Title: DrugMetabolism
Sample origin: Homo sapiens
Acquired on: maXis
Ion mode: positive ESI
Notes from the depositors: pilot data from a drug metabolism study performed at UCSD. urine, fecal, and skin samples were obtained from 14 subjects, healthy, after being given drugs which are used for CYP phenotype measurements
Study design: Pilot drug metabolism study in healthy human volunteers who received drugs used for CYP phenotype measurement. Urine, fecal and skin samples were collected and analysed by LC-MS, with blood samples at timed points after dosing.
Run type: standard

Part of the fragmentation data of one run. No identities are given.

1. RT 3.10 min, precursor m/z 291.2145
291.2156	9999
153.1470	1394
215.1443	570
147.0752	555
256.1732	555
229.0497	510
148.0778	480
213.1306	480
223.1287	450
192.1164	435
274.1982	435
271.1227	375
247.0665	360
259.1792	360
240.1225	345

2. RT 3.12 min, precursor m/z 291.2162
291.2181	9999
274.2162	1167
232.9649	778
214.1427	677
222.8961	677
276.1715	575
215.1410	558
255.0524	525
90.9779	440
121.0132	440
163.0664	440
175.0019	440
152.9912	389
266.0690	389
267.0469	271

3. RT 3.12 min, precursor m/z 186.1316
163.1145	9999
127.0857	1404
164.1148	1261
181.1203	1031
146.9624	945
145.1047	802
128.9382	774
144.9595	774

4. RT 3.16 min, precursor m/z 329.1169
329.1185	9999
295.1409	6786
296.1422	1721
83.0152	1590
253.1073	1330
213.0909	1233
283.0832	1233
288.9563	1169
319.1813	1169
185.9875	1136
274.1246	1136
80.9484	1104
251.0954	1039
314.0915	1039
261.9752	974
294.1248	974
327.0738	974
313.0844	909
268.1179	876
262.9292	844
240.1114	812
327.1487	714
299.0682	682

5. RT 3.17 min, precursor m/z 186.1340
163.1152	9999
127.0936	3171
145.1064	2303
186.1352	1576
75.0216	1293
181.1264	950
175.9454	868
84.9590	768
116.9963	727
143.9959	687
181.0169	687
128.0878	646
129.0690	606
93.0348	485
163.0555	485
165.1128	404
146.1048	323

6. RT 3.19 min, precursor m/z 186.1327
163.1132	9999
186.1334	2763
127.0920	1476
145.1013	1404
95.0141	1172
164.1225	1042
181.1225	651
128.0935	536
146.1045	507
93.0349	492
181.0219	463
83.0859	434
158.9956	434
162.0012	405
99.9658	362
145.9276	362

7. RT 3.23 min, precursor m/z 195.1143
195.1149	9999
163.0075	1261
134.9590	1009
153.0644	826
170.9877	826
98.9872	734
188.9966	711
136.0476	642

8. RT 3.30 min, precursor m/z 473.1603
473.1577	9999
327.1569	1097
357.1610	771
300.1638	489
366.8423	417
366.0685	408
245.1131	381
292.0598	381
354.1544	345
328.1608	335
353.2103	335
325.0181	326
326.1546	326
129.0548	299
283.1289	290
304.8032	281
288.9249	272
372.9865	272
447.1640	272
214.1279	263
341.1292	263
329.1242	245
430.1777	245
278.0780	236
412.1537	236
427.1674	227
234.1248	218
296.1363	218

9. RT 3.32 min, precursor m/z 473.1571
473.1570	9999
372.1367	1144
161.0167	1020
386.9286	1020
388.8417	970
163.0287	895
217.0924	895
411.0946	846
312.7979	821
322.9625	821
382.7920	796
299.1682	771
304.0668	771
311.8962	771
455.1466	771
202.0312	746
439.1663	721
340.1577	696
356.1801	696
238.8889	671
284.0675	671
307.0651	671
345.1417	647
414.0951	647
414.2096	647
301.1678	622
363.0881	622
448.1421	622

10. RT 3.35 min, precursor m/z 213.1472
213.1476	9999
143.9956	2199
172.9765	1025
118.9804	1000
116.1023	975
186.9255	750
170.1897	675
125.9863	575

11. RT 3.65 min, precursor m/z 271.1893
271.1894	9999
212.1736	842
233.1993	662
172.0726	641
191.1459	541
255.1595	461

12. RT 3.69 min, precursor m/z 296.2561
296.2564	9999
90.9732	754
257.2517	754
214.8371	729
212.9401	704

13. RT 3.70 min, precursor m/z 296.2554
296.2545	9999
80.9490	1098
195.9773	1068
294.2147	1009
255.1374	831
279.1906	801
182.0912	742
235.1313	682
198.0350	653
195.1032	475

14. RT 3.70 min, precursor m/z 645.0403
447.7458	9999
420.7722	7726
497.0336	7270
605.8002	7047
195.0445	6362
364.9149	6362
542.6506	6362
480.8523	5682
600.8785	5228
416.9961	5000
613.0461	5000
528.0369	4771
270.9725	4545
548.9926	4545
585.7545	4545
369.0726	4317
519.0007	4317
564.3444	4091
572.0812	4091

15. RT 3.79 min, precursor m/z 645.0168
504.9355	9999
542.8410	8232
245.0904	7255
526.0682	6863
602.1082	6664
118.9904	6471
450.7780	5684
158.9634	5488
322.8157	4508
206.9254	4312
562.7070	4312
468.9854	4116
350.7964	3920
553.0063	3920
347.0166	3724
481.8074	3528
576.7972	3528
525.0700	3332

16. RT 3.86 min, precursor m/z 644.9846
530.8364	9999
579.0377	9999
586.0524	9283
326.1068	8805
384.8705	8328
486.8358	8328
541.8645	8328
535.9432	8089
577.0054	7857
480.8110	7619
623.0091	7619
136.0478	6902
137.0019	6664
372.7427	6664
333.1736	6425
418.8463	6425
641.5563	6190
398.7404	5474
522.7506	5474
643.3295	5474
526.9200	5235
232.9380	5000
643.2159	4761
270.9800	4522
629.6592	3809

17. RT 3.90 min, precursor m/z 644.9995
317.1378	9999
432.7855	8126
313.9986	7085
498.8895	6666
383.8434	6250
537.9819	5834
316.7228	5625
471.1280	5625
266.9059	5415
277.1847	5000
312.9160	5000
526.8746	5000
558.6653	4790
392.8969	4168
458.7553	4168
519.0095	4168
288.7655	3749
120.9556	3543
453.7505	3543
469.8307	3543

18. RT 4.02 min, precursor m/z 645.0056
329.1179	9999
312.8320	4150
252.9762	3616
410.8539	3616
510.2826	3191
306.9455	3086
521.7580	3086
298.1454	2978
586.5687	2978
380.9823	2765
366.8364	2659
466.8305	2554
256.9586	2446
275.9214	2235
633.1860	2235

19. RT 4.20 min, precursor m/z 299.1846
299.1859	9999
245.1216	1348
226.2487	1024
178.8868	458

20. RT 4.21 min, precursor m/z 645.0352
391.7908	9999
84.9622	9003
159.9633	6803
306.8455	6803
287.9482	6203
454.8769	6203
464.8338	6000
330.8990	5203
459.7387	5000
452.8324	4801
505.6656	4801
291.1179	4601
359.1259	4601
480.7213	4601
498.8980	4601
509.9265	4601
587.9227	4601
496.9836	4202
597.7133	4202
141.0076	3800
508.7344	3800
551.8674	3800
578.8822	3600

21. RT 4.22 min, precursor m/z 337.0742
337.0768	9999
80.9467	1614
335.2103	856
273.0196	782
270.0390	660
167.0321	636
101.0593	562
276.9675	538

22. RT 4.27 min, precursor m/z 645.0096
645.0161	9999
503.7560	5813
440.7643	5000
256.9652	4190
367.0298	4190
548.8547	4190
278.9186	3920
350.8314	3783
402.7839	3783
420.9778	3650
589.2968	3515
465.7563	3243
539.7370	3108
304.9174	2973
502.7628	2973
540.9721	2973
435.0971	2703
580.8784	2703
587.7628	2298

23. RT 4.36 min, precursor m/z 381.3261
381.3302	9999
351.0296	1028
173.0217	921
111.0384	900
192.9152	814
256.9149	728
376.0499	707
365.2450	600
379.2894	578
339.8069	450

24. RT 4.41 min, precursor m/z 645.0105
645.0092	9999
285.8547	8395
441.0962	7504
599.1243	6432
586.9821	6071
566.8299	5896
584.4414	5716
602.2670	5716
357.8781	5000
336.8788	4824
466.7095	4466
584.6516	4286
499.0603	4108
489.8948	3930
544.7847	3930
642.3224	3930
354.9081	3752
483.0702	3216
624.0116	3216
271.2288	2858

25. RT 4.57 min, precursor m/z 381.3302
381.3323	9999
128.9512	1133
367.3034	1022
369.4373	1022
190.8977	884
184.8314	801
321.2422	663
177.0300	442

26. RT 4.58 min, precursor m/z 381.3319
381.3298	9999
112.0355	1225
188.0645	1025
195.9806	940
363.3221	854
280.8505	798
243.1125	741
122.9046	684
264.8455	598
115.9605	513
289.0866	513

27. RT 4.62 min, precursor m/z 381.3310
381.3315	9999
270.8998	831
138.9046	764
346.1694	742
144.9896	674
331.8123	607
350.2002	584
266.9540	494

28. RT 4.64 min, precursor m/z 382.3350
253.1453	9999
365.2859	9763
366.3019	8334
129.0459	7856
340.8924	7620
80.9452	6428
338.3671	6192
344.1541	4763
227.9744	4049

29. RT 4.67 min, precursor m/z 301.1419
301.1439	9999
299.2551	1170
299.1813	904
284.2984	878
256.2572	825
298.9837	505

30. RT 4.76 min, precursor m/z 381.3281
381.3279	9999
283.9508	677
341.2318	497
365.2879	470
204.8721	442
213.0030	442
181.9466	428
363.2574	401
134.9900	290
363.3195	276
319.1971	221

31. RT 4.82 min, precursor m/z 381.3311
381.3281	9999
363.3171	1006
373.2148	832
278.9181	735
224.0119	657
323.2520	657
251.1204	638
343.2226	638
339.2249	580
80.9440	561
320.1225	542
339.1978	522
345.2456	522
266.8600	484
127.0327	367
355.7533	367

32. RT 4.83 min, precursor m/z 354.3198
331.3048	9999
354.3179	6244
95.0177	2136
167.1067	1294
232.8199	1294
332.3138	1230
267.2544	1165
313.3016	1068
114.0218	1003
145.0840	1003
131.0917	971
183.0927	971
197.8841	971
252.9682	971
231.9234	906
295.2756	906
293.2901	874
141.1680	777
79.0215	745
290.1416	745
250.2595	679
313.1837	679
309.2370	647
298.6904	550
352.3625	550

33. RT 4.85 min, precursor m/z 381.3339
381.3313	9999
145.0427	908
181.1588	685
129.0715	666
168.8628	630
192.0347	574
365.2971	500
290.1049	389
323.1257	333

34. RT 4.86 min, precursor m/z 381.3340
381.3328	9999
315.1435	906
312.8549	833
379.1318	761
264.8604	707
366.3129	670
347.2885	561
157.0991	543
234.8876	543
264.9579	525
191.0230	489
320.8990	489
223.0444	453
149.0198	381
83.0192	344

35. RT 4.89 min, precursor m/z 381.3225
365.2962	9999
323.2661	4547
363.3127	3884
323.1275	2233
339.0261	2150
200.1250	1984
321.2472	1984
343.2165	1488

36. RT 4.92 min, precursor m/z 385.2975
385.2946	9999
383.3268	1826
157.0271	785
367.3512	764
214.9793	701
383.2452	637
255.1232	594
294.2587	573
293.8338	552
327.2023	552
378.0072	552
149.0909	531
181.0134	510
324.3271	446
329.8623	446
157.0621	424
259.0646	403
330.2936	403

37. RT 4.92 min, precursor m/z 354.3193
331.3059	9999
354.3163	6425
313.2940	6391
131.0902	4182
332.3034	2575
117.0721	2242
89.0407	1970
77.0018	1940
107.0518	1697
333.3127	1302
314.2858	1273
295.2738	1212
99.0618	1152
147.0828	1121
260.0694	1030
121.0680	970
294.2501	939
80.9464	909
75.0241	879
93.0355	879
113.0748	879
145.1078	879
239.8919	879
78.0055	818
158.9627	818
99.0946	788
255.2097	788
139.1455	697

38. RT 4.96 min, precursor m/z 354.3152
331.3050	9999
332.3041	3034
101.0398	2668
131.0879	2641
349.2733	1910
113.0785	1433
313.2953	1405
125.1299	1377
132.0912	1321
295.2780	1321
137.0593	1152
117.0715	1124
177.1295	1124
315.3188	1011
100.0651	983
115.0625	983
77.0032	899
163.0565	871
297.2745	815
331.7104	815
349.3123	815
257.1972	787
329.3856	759
331.7680	759
126.0257	731
130.0740	731
198.7917	731
192.0636	674

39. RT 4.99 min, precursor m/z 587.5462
587.5401	9999
513.7023	1484
230.8462	1290
456.7150	1129
176.9116	1097
226.9551	1064
260.8810	1064
142.9314	936
80.9440	903
584.3096	806
256.8198	742
455.3566	710
441.3223	548
311.2581	516
579.1471	516

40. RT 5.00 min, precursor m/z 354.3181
331.3036	9999
313.2928	4738
332.3077	4592
314.3048	3110
354.3150	2588
333.3036	2180
111.1137	1424
75.0239	1163
333.2675	1075
251.2332	1047
79.0211	1017
115.0589	1017
149.0995	1017
250.8080	1017
77.0061	959
352.1703	930
308.8964	901
117.0544	872
135.0824	872
141.1119	872
159.1183	872
336.3150	843
293.2650	814
129.0663	785
230.1360	727
350.3042	698
153.1549	668
127.0812	640

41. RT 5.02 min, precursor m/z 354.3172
331.3043	9999
354.3180	4140
332.2979	1808
131.0894	1786
313.2879	1634
333.3104	1568
103.0570	1155
349.3058	1024
121.0713	980
77.0054	915
113.0776	741
165.1225	697
154.1678	654
99.0636	588
229.1965	523
235.2415	523
188.9803	501
169.1890	479
80.9474	392
295.2797	370

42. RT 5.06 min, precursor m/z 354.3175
331.3067	9999
354.3158	4209
313.2896	4135
332.3041	2529
77.0052	2019
117.0745	1654
131.0885	1265
314.3112	1119
99.0616	1095
97.0612	925
219.1796	925
315.1826	900
107.0520	851
189.1164	851
325.1304	851
352.1996	827
75.0162	803
111.0638	803
121.0676	803
267.2532	803
139.1536	779
233.7591	754
332.2299	730
103.0564	705
285.2643	681
333.2685	681
129.0722	657
274.0399	657

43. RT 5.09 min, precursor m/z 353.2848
331.3053	9999
313.2926	2104
332.3022	1855
349.3165	1832
113.0794	1606
285.2640	1289
332.3806	995
311.2843	814
351.2491	792
131.0865	769
295.7874	746
77.0057	724
127.0928	724
233.0654	724
78.0025	701
99.0612	679
230.1397	679
313.8377	656
95.0154	633
129.0798	633
135.0819	588
171.9800	588
295.2741	588
79.0196	543
343.2251	520
311.2410	498
101.0424	475
149.0172	475

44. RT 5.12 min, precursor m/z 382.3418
365.2984	9999
172.0516	6364
131.0244	6000
365.3318	6000
269.8785	5637
342.7364	5453
165.0864	5089
209.0050	5089
251.1298	4546
254.8198	4546
279.1207	4362
366.3366	4362
347.2819	3817
376.7951	3272

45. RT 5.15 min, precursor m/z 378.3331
378.3330	9999
363.3159	3750
76.9979	3542
295.2184	3332
184.8892	2187
209.8220	2187
347.2999	1979
127.0291	1875

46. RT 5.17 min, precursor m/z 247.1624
124.0857	9999
125.0918	1642
203.1404	973
207.1420	729
230.1085	729
205.9710	517

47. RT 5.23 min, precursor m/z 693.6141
693.6188	9999
559.7549	1235
675.5933	1002
674.4744	862
480.9347	839
676.5942	746
681.0673	723
420.8961	676
633.2585	629
344.8221	606
677.6187	606
196.8614	583
345.2335	583
679.4631	583
690.5269	583
96.9236	559
339.1554	513
473.0132	489
526.9448	489
570.8941	489
677.5764	489
631.0358	443
533.2648	420
512.2421	396
523.1390	396
439.3212	373

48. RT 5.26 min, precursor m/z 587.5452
587.5532	9999
529.5266	1517
558.0176	693
147.1074	514
173.1034	442
82.0181	406
260.9785	406
242.8574	382
399.7575	334
221.1116	323
419.7935	323
542.8221	311
411.8493	299
382.8374	287
305.2639	275
328.9136	275
256.8277	251
525.1322	251
184.8938	239
338.9875	203
558.2209	203

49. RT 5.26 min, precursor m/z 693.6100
693.6136	9999
252.2663	1235
529.4034	1175
675.5966	1175
443.1430	1144
676.6007	1084
677.5769	1024
311.3044	994
516.9514	903
625.9905	903
675.4180	903
427.8586	843
554.7803	843
440.3127	813
319.9604	783
470.7153	753
324.7929	723
391.7232	632
368.9887	602
678.6022	572
452.9579	542
457.2314	542
562.8476	542
363.2504	482
455.1519	482

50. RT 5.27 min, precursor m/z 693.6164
693.6172	9999
439.3161	1410
676.6235	1410
677.5768	1356
656.1382	904
526.4230	878
451.3368	851
377.3062	798
473.2577	798
691.4527	771
675.6148	745
264.8415	691
416.8690	691
575.3517	691
578.6672	665
678.5780	665
176.8555	585
361.8663	585
489.7255	585
621.7231	585
488.9389	505
314.7778	479
587.2855	452
637.3814	452
676.6827	452
380.3705	425
674.7696	425

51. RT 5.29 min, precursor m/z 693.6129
693.6112	9999
677.5952	3071
676.6172	1654
675.6035	1575
158.9700	1339
137.0057	997
673.0757	945
329.9237	892
637.9161	866
665.0531	761
408.2033	735
198.9227	682
690.7155	630
198.8595	604
531.8351	577
333.9733	551
676.5720	551
534.0347	525
676.3389	499
678.6272	420
679.5967	420
691.4559	420
